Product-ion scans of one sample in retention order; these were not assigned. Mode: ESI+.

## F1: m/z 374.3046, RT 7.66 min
BEGIN PEAKS
124.9985; 87
141.0481; 60
169.0502; 100
177.0082; 49
184.0731; 74
250.0464; 44
374.3066; 999
END PEAKS

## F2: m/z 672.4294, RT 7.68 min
BEGIN PEAKS
109.1021; 24
124.9993; 23
146.9824; 170
184.0742; 999
185.0782; 40
357.1135; 27
467.3771; 55
468.3817; 24
489.3592; 569
490.3620; 194
491.3675; 31
613.3531; 316
614.3558; 91
672.4279; 136
END PEAKS

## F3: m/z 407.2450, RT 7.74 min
BEGIN PEAKS
86.0981; 44
87.1011; 44
125.0017; 157
140.9908; 46
163.0138; 228
167.0011; 58
174.9935; 77
184.0739; 680
185.0095; 67
189.0053; 45
190.9991; 72
199.0280; 53
201.0086; 46
211.0286; 47
215.0238; 46
225.0431; 69
262.2511; 51
264.2737; 147
334.1765; 90
335.1646; 63
351.1794; 56
407.2409; 999
END PEAKS

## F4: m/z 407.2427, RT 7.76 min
BEGIN PEAKS
86.0959; 76
124.9980; 105
163.0147; 171
169.0003; 47
170.9968; 54
174.9881; 66
176.9892; 43
181.0269; 59
184.0741; 416
185.0791; 50
189.0051; 48
191.0047; 96
203.0246; 126
215.0334; 49
239.0554; 47
255.0821; 49
262.2575; 81
264.2689; 104
265.2757; 67
334.1700; 85
351.1894; 87
407.2415; 999
END PEAKS

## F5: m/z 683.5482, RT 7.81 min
BEGIN PEAKS
124.9994; 22
131.0680; 21
133.0850; 22
143.1061; 23
146.9807; 28
147.0495; 31
147.1043; 41
177.1158; 27
184.0739; 999
185.0776; 96
186.0802; 43
191.1319; 21
353.2684; 842
354.2697; 189
374.3079; 91
680.4486; 25
END PEAKS

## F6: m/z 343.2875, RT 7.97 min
BEGIN PEAKS
86.0978; 82
95.0877; 49
102.0902; 45
125.0015; 310
149.1314; 45
184.0724; 999
185.0765; 148
256.2648; 74
264.2700; 465
265.2744; 145
END PEAKS

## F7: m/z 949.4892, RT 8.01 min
BEGIN PEAKS
133.0841; 89
143.1062; 34
146.9835; 36
147.0476; 147
149.0499; 42
177.1122; 33
184.0737; 575
185.0780; 45
189.0915; 31
191.0755; 47
192.0794; 34
221.1338; 28
225.0437; 71
227.0328; 49
235.0993; 27
341.2943; 27
355.0607; 27
478.3241; 32
502.3242; 40
749.5107; 29
781.5533; 27
949.4938; 999
END PEAKS

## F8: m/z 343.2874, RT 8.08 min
BEGIN PEAKS
82.0658; 81
95.0848; 30
104.1065; 41
124.9991; 136
184.0738; 999
185.0787; 57
236.2341; 30
256.2631; 49
264.2267; 40
264.2706; 460
265.2712; 106
341.2608; 28
END PEAKS

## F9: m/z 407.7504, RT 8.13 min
BEGIN PEAKS
86.0957; 128
124.9999; 137
140.9853; 131
142.9778; 69
163.0141; 218
171.0027; 65
174.9930; 98
176.9908; 64
181.0267; 133
181.0549; 79
184.0730; 999
185.0075; 88
185.0754; 76
189.0027; 141
191.0028; 72
201.0086; 70
203.0127; 73
215.0210; 70
262.2539; 87
264.2694; 91
334.1672; 104
335.1641; 69
END PEAKS

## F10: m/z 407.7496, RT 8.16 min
BEGIN PEAKS
86.0937; 61
98.9838; 78
125.0004; 195
130.9988; 69
163.0154; 378
166.0646; 53
169.0211; 51
174.9895; 74
176.9888; 61
181.0273; 57
184.0733; 999
185.0093; 82
185.0823; 68
187.0069; 66
189.0057; 151
199.0099; 68
201.0059; 113
203.0204; 80
225.0477; 53
262.2530; 73
264.2669; 228
334.1718; 75
END PEAKS

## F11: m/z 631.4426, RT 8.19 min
BEGIN PEAKS
117.0880; 14
147.0957; 22
163.0170; 15
177.1166; 20
179.0370; 13
184.0746; 181
191.1275; 18
263.1922; 13
283.2635; 37
284.2675; 33
356.0733; 17
375.2130; 13
631.4409; 999
END PEAKS

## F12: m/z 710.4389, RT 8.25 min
BEGIN PEAKS
115.0757; 62
117.0890; 44
125.0027; 42
146.9807; 121
175.1319; 74
176.1363; 48
177.1085; 45
184.0737; 999
185.0764; 218
186.0808; 146
375.1987; 50
433.2469; 65
491.2794; 56
527.3746; 584
528.3336; 57
528.3786; 105
529.3810; 51
607.3730; 53
651.3699; 377
652.3632; 94
707.4824; 44
710.4290; 133
END PEAKS

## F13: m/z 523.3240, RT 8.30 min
BEGIN PEAKS
104.1087; 9
150.0602; 5
184.0732; 127
185.0772; 17
197.0710; 6
341.3069; 6
393.1820; 8
467.2599; 56
468.2642; 16
523.3236; 999
END PEAKS

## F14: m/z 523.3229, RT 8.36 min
BEGIN PEAKS
104.1058; 94
105.1098; 22
111.1173; 30
125.0010; 53
152.0842; 22
164.0764; 26
184.0723; 788
185.0780; 36
186.0826; 26
195.0619; 24
212.0575; 30
232.2063; 23
264.2707; 31
310.2927; 30
379.2413; 22
421.2527; 27
465.2405; 176
466.2480; 61
467.2609; 68
521.2289; 45
521.3074; 999
523.3234; 691
END PEAKS

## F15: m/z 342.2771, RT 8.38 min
BEGIN PEAKS
81.0684; 39
82.0669; 47
91.0545; 34
121.1024; 32
124.9993; 201
169.2038; 38
184.0725; 999
185.0764; 55
187.0084; 34
236.2358; 37
262.2531; 225
264.2337; 36
264.2669; 229
265.2714; 72
END PEAKS

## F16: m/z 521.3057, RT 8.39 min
BEGIN PEAKS
104.1055; 115
124.9990; 84
133.0694; 39
167.0726; 65
169.0453; 81
184.0730; 999
185.0772; 54
189.0091; 44
195.0625; 199
223.0574; 97
224.0664; 39
241.0763; 80
242.0764; 41
260.2267; 52
264.2737; 54
279.1442; 39
283.1952; 41
370.2370; 41
465.2525; 56
467.2587; 95
506.3621; 41
521.3040; 514
END PEAKS

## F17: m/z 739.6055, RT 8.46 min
BEGIN PEAKS
103.0391; 30
175.1331; 20
177.1143; 22
184.0726; 474
185.0786; 41
341.3032; 70
375.2061; 33
381.2958; 999
382.2998; 238
383.3032; 39
433.2408; 26
491.2809; 29
601.5104; 27
607.3626; 24
665.4062; 45
END PEAKS

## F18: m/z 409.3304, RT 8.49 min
BEGIN PEAKS
107.0829; 146
135.0796; 297
147.0788; 141
149.0579; 221
149.0947; 248
151.0747; 665
163.0763; 497
165.0899; 743
177.0901; 999
178.0973; 150
179.1052; 285
184.0729; 804
185.0098; 137
187.1103; 250
189.0051; 138
191.1055; 528
201.1284; 152
205.1218; 259
215.1415; 269
219.1387; 191
229.1600; 154
264.2679; 206
END PEAKS

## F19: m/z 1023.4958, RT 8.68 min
BEGIN PEAKS
133.0844; 69
145.0665; 39
146.0692; 25
147.0462; 153
148.0486; 27
149.0487; 30
169.0525; 19
184.0717; 200
189.0921; 51
191.0700; 102
192.0768; 21
193.0678; 21
250.0877; 25
262.2538; 25
279.1212; 24
299.0595; 24
300.0604; 38
359.0302; 24
518.4910; 32
753.4564; 20
1020.5321; 20
1023.4948; 999
END PEAKS

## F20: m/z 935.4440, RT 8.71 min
BEGIN PEAKS
117.0914; 10
133.0815; 19
144.0782; 11
145.0654; 37
147.0455; 74
148.0481; 10
149.0393; 11
177.1092; 19
184.0719; 109
189.0925; 15
191.0699; 43
192.0783; 20
193.0675; 11
225.0352; 10
235.0964; 30
279.1397; 12
299.0584; 10
305.9789; 29
586.3370; 12
931.4877; 10
932.4830; 10
935.4448; 999
END PEAKS

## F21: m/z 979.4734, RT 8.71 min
BEGIN PEAKS
133.0850; 94
134.0813; 50
147.0456; 274
148.0441; 44
149.0456; 55
157.1231; 65
177.1091; 70
184.0708; 277
189.0898; 74
191.0702; 220
192.0709; 56
193.0756; 60
234.1137; 38
235.0988; 68
262.0496; 45
299.0614; 42
300.0734; 42
305.9842; 41
360.0363; 39
560.2577; 40
979.4719; 999
END PEAKS

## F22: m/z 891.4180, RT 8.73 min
BEGIN PEAKS
103.0339; 15
117.0885; 14
124.9996; 14
133.0822; 21
145.0673; 35
147.0449; 114
148.0483; 39
149.0456; 33
177.1129; 17
184.0716; 576
185.0748; 32
186.0767; 18
189.0917; 34
191.0713; 46
192.0787; 13
195.0419; 14
235.0937; 28
286.0079; 15
299.0570; 13
888.4749; 17
889.5659; 15
891.4164; 999
END PEAKS

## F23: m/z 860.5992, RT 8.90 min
BEGIN PEAKS
147.0459; 36
184.0712; 999
185.0734; 62
262.2501; 329
263.2531; 61
280.2581; 46
500.4777; 26
518.4893; 116
519.4938; 46
858.5707; 24
END PEAKS

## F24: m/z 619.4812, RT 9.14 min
BEGIN PEAKS
184.0701; 115
289.9376; 101
291.9349; 89
311.9423; 64
331.9471; 131
333.9445; 63
337.2331; 73
339.2466; 820
340.2482; 135
351.9579; 83
393.9710; 192
413.9728; 159
415.9688; 149
455.9828; 291
457.9803; 78
475.9906; 274
477.9787; 319
539.9992; 999
541.0028; 102
558.0064; 334
617.4680; 96
619.4827; 495
END PEAKS

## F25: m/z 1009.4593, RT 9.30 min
BEGIN PEAKS
115.0731; 20
117.0732; 19
133.0844; 42
145.0661; 25
147.0167; 22
147.0443; 183
148.0460; 63
149.0433; 32
165.0571; 23
184.0699; 49
191.0727; 58
192.0696; 24
193.0676; 34
195.0488; 17
225.0414; 22
235.0910; 28
240.0908; 17
299.0567; 17
585.3170; 19
599.4965; 22
619.4992; 17
1009.4595; 999
END PEAKS

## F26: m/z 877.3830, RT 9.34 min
BEGIN PEAKS
124.9977; 31
133.0838; 46
144.0760; 32
147.0449; 117
165.0582; 22
177.1112; 31
184.0705; 999
185.0705; 43
186.0774; 21
189.0906; 23
191.0708; 52
299.0508; 23
305.9755; 23
877.3823; 681
END PEAKS

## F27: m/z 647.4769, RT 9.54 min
BEGIN PEAKS
89.0605; 27
91.0540; 27
133.0982; 30
169.0842; 26
184.0725; 164
189.0923; 29
252.2666; 29
263.2004; 30
264.2633; 51
313.2728; 55
314.2662; 31
335.2149; 187
389.2456; 42
391.2312; 67
507.3642; 28
533.3767; 28
643.4504; 27
645.4600; 89
645.5192; 34
647.4795; 999
END PEAKS

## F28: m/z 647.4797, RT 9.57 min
BEGIN PEAKS
79.0521; 52
175.1276; 62
184.0696; 280
252.2611; 46
264.2641; 91
265.2655; 74
311.2906; 69
313.2617; 58
335.2175; 135
336.2092; 88
391.2427; 138
392.2461; 89
645.4642; 289
647.4736; 999
END PEAKS

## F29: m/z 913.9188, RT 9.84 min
BEGIN PEAKS
133.0842; 224
144.0742; 95
145.0650; 189
147.0440; 549
149.0405; 75
165.0580; 105
166.0885; 89
175.0908; 72
177.1077; 112
188.1006; 141
189.0895; 85
191.0718; 238
192.0758; 77
235.0994; 83
249.0783; 78
283.9930; 138
305.9784; 172
910.3481; 78
910.3899; 117
911.3825; 125
912.4028; 74
913.9245; 999
END PEAKS

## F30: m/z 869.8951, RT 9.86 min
BEGIN PEAKS
133.0837; 166
145.0639; 76
147.0448; 231
148.0466; 61
165.0556; 45
167.0563; 43
177.1120; 54
184.0669; 84
188.0986; 46
189.0912; 105
191.0667; 94
195.0515; 53
225.0409; 74
235.0995; 58
283.1730; 45
613.3311; 36
657.3669; 31
808.5663; 32
810.5205; 33
866.3542; 78
867.3282; 47
869.8965; 999
END PEAKS

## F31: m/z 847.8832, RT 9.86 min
BEGIN PEAKS
89.0603; 44
133.0829; 158
145.0672; 94
147.0447; 319
149.0430; 47
165.0617; 66
166.0886; 66
177.0404; 37
177.1020; 41
184.0375; 45
184.0709; 701
185.0781; 56
189.0901; 85
191.0710; 248
210.1165; 39
221.1318; 51
225.0371; 100
233.1158; 67
235.0977; 61
251.0556; 43
299.0594; 68
847.8837; 999
END PEAKS

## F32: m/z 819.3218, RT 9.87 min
BEGIN PEAKS
145.0682; 20
147.0442; 61
184.0708; 999
185.0745; 110
186.0755; 30
816.5615; 36
819.3218; 291
END PEAKS

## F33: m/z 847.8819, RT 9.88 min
BEGIN PEAKS
89.0600; 64
133.0850; 69
144.0773; 50
145.0676; 102
147.0450; 336
148.0458; 52
166.0866; 43
177.1088; 50
184.0714; 772
188.1081; 47
189.0916; 67
191.0689; 102
195.0505; 51
221.1341; 60
225.0361; 119
235.0958; 49
251.0586; 53
355.0656; 75
356.0616; 48
569.3013; 44
844.5978; 44
847.8821; 999
END PEAKS

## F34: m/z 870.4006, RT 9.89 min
BEGIN PEAKS
133.0828; 75
144.0749; 120
145.0668; 82
147.0445; 295
148.0410; 92
177.1109; 221
184.0735; 298
189.0915; 137
191.0686; 134
195.0477; 84
221.1349; 74
225.0365; 128
235.0927; 56
265.1634; 62
299.0554; 83
355.0727; 71
569.3113; 61
613.3244; 73
625.5151; 54
657.3636; 66
867.4141; 54
870.3943; 999
END PEAKS

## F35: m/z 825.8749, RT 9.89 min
BEGIN PEAKS
121.0295; 42
133.0813; 115
145.0664; 135
147.0445; 237
148.0498; 43
184.0704; 871
186.0765; 47
188.1010; 62
189.0910; 119
191.0699; 127
195.0495; 68
225.0390; 148
233.1219; 37
235.0938; 52
299.0583; 77
301.0462; 37
419.2122; 39
525.2777; 48
569.2983; 67
819.3772; 39
823.3220; 52
825.8687; 999
END PEAKS

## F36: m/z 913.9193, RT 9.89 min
BEGIN PEAKS
115.0706; 91
133.0845; 209
145.0675; 95
147.0462; 415
166.0874; 86
167.0541; 83
175.0972; 82
177.1093; 205
188.1004; 142
189.0893; 87
191.0684; 195
210.1159; 104
221.1338; 106
239.0886; 107
283.1751; 87
299.0553; 119
305.9826; 134
525.2806; 140
613.3403; 87
745.4290; 115
910.3835; 92
913.9194; 999
END PEAKS

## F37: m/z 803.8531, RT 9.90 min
BEGIN PEAKS
133.0845; 139
145.0655; 48
146.9798; 262
147.0434; 97
148.0455; 36
167.0513; 39
184.0711; 999
185.0742; 41
191.0710; 114
225.0410; 37
235.0964; 37
251.0606; 38
491.2524; 53
601.5107; 71
621.4869; 74
623.4935; 311
624.4997; 77
701.3290; 36
747.4804; 187
748.4780; 73
748.5290; 35
803.8589; 641
END PEAKS

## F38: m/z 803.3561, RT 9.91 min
BEGIN PEAKS
115.0744; 37
133.0871; 70
145.0661; 63
146.9849; 153
147.0447; 301
184.0703; 999
185.0747; 43
189.0914; 77
191.0693; 135
195.0471; 60
225.0278; 43
235.1012; 56
283.1804; 36
299.0598; 42
355.0700; 42
601.5102; 141
621.4772; 78
623.4985; 196
624.4947; 60
745.4789; 63
747.4918; 207
803.3525; 379
END PEAKS

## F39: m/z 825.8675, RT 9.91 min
BEGIN PEAKS
133.0856; 65
145.0650; 111
147.0452; 368
148.0480; 58
149.0428; 58
165.0508; 45
167.0610; 54
177.1103; 132
184.0704; 999
185.0720; 73
188.1013; 73
189.0902; 126
191.0710; 84
195.0438; 56
221.1374; 62
225.0395; 101
239.0957; 76
249.0706; 60
299.0613; 91
526.2873; 51
789.4053; 52
825.8735; 606
END PEAKS

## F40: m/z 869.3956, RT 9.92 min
BEGIN PEAKS
133.0845; 161
144.0719; 83
145.0661; 141
147.0453; 419
165.0603; 85
166.0885; 96
177.1103; 119
184.0690; 213
189.0900; 87
191.0706; 161
192.0750; 85
195.0491; 106
225.0380; 108
283.1684; 82
299.0640; 79
437.2336; 92
481.2552; 71
507.2670; 89
569.3130; 114
657.3670; 87
810.5122; 104
869.3942; 999
END PEAKS

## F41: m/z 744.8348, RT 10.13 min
BEGIN PEAKS
147.0454; 47
184.0706; 999
185.0732; 148
189.0953; 33
203.0553; 47
221.1435; 38
226.0367; 33
279.2602; 35
299.0503; 37
341.2864; 36
576.4911; 35
603.5270; 66
604.5501; 36
701.3883; 36
741.5496; 39
744.8388; 143
END PEAKS

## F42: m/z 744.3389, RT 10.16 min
BEGIN PEAKS
87.0474; 39
124.9967; 39
133.0845; 95
151.0821; 37
177.1103; 126
184.0702; 999
185.0722; 54
283.1687; 52
283.2921; 36
337.2755; 43
600.4985; 35
603.5137; 70
742.5601; 36
742.6790; 45
744.3389; 130
END PEAKS

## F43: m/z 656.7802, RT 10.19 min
BEGIN PEAKS
319.2213; 999
375.2560; 255
387.2308; 232
END PEAKS

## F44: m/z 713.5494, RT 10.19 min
BEGIN PEAKS
95.0810; 55
147.0405; 57
197.0758; 57
264.2600; 66
283.1718; 55
418.2535; 54
575.5010; 520
576.4901; 83
713.5437; 999
END PEAKS

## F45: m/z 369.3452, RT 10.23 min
BEGIN PEAKS
93.0681; 129
95.0834; 331
105.0681; 348
107.0836; 277
109.0989; 365
119.0831; 290
121.0985; 173
133.0998; 269
135.1141; 386
145.0978; 146
147.1144; 999
148.1176; 142
149.1287; 215
161.1302; 722
173.1282; 140
175.1440; 262
187.1448; 177
189.1615; 165
201.1603; 137
215.1764; 237
259.2376; 132
369.3454; 318
END PEAKS

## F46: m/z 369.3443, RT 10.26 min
BEGIN PEAKS
95.0840; 194
105.0667; 247
107.0832; 195
109.0986; 446
119.0818; 226
121.0990; 169
123.1148; 136
133.0970; 230
135.1137; 322
145.0990; 124
147.1135; 999
148.1161; 166
149.1305; 162
159.1149; 147
161.1292; 589
173.1272; 112
175.1443; 331
187.1445; 123
189.1615; 170
201.1583; 158
215.1764; 173
369.3437; 297
END PEAKS

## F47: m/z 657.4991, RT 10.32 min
BEGIN PEAKS
195.1077; 28
317.2041; 152
319.2225; 78
341.2967; 57
373.2309; 69
655.4761; 67
657.5005; 999
END PEAKS

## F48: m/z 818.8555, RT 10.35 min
BEGIN PEAKS
104.1099; 74
133.0862; 72
145.0658; 93
147.0436; 280
167.0551; 69
177.1082; 93
184.0368; 57
184.0716; 999
185.0730; 70
186.0752; 63
189.0909; 66
191.0666; 131
225.0395; 78
239.0990; 74
240.0862; 57
283.2596; 55
311.2912; 67
355.0663; 85
481.2533; 56
569.2677; 60
818.8447; 381
END PEAKS

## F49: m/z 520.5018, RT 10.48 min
BEGIN PEAKS
236.2315; 43
252.2692; 160
253.2696; 63
264.2635; 999
265.2689; 226
282.2784; 162
283.2759; 49
END PEAKS

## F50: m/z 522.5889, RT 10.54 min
BEGIN PEAKS
251.1107; 49
264.2656; 194
265.2698; 54
282.2726; 57
298.3414; 57
522.5888; 999
END PEAKS

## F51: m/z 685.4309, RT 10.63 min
BEGIN PEAKS
685.4279; 999
END PEAKS

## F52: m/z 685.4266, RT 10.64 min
BEGIN PEAKS
685.2648; 29
685.4293; 999
END PEAKS

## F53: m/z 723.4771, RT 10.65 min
BEGIN PEAKS
184.0697; 41
362.2753; 23
383.1351; 28
439.2012; 129
495.1858; 33
495.2612; 680
496.2627; 181
497.2672; 34
551.2255; 23
551.3220; 613
552.3260; 263
607.3840; 399
608.3862; 164
609.4076; 32
663.4479; 269
664.4499; 143
685.2902; 34
685.4261; 999
686.3059; 23
686.4307; 187
END PEAKS

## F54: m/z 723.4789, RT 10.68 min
BEGIN PEAKS
439.1993; 119
440.1943; 43
495.1619; 23
495.1867; 25
495.2597; 633
496.2097; 27
496.2640; 165
497.2656; 29
551.2183; 24
551.3227; 659
552.3248; 239
553.3294; 59
607.3836; 534
608.3861; 200
609.3942; 61
663.4426; 249
664.4464; 143
665.4512; 27
685.4274; 999
686.3376; 20
686.4338; 216
END PEAKS

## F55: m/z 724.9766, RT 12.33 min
BEGIN PEAKS
120.0799; 30
129.1022; 23
159.0897; 25
168.9465; 31
207.1193; 31
582.0142; 136
602.0197; 92
619.9321; 37
637.9457; 32
639.9404; 20
663.9525; 47
665.9293; 26
681.9592; 155
683.8859; 40
683.9483; 233
685.9483; 56
701.9614; 999
702.9678; 131
703.9615; 518
704.9708; 69
711.9579; 179
713.9525; 124
END PEAKS

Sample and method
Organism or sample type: Homo sapiens
Acquired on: maXis
Sample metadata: material: plasma
Study: S aureus infection biomarkers
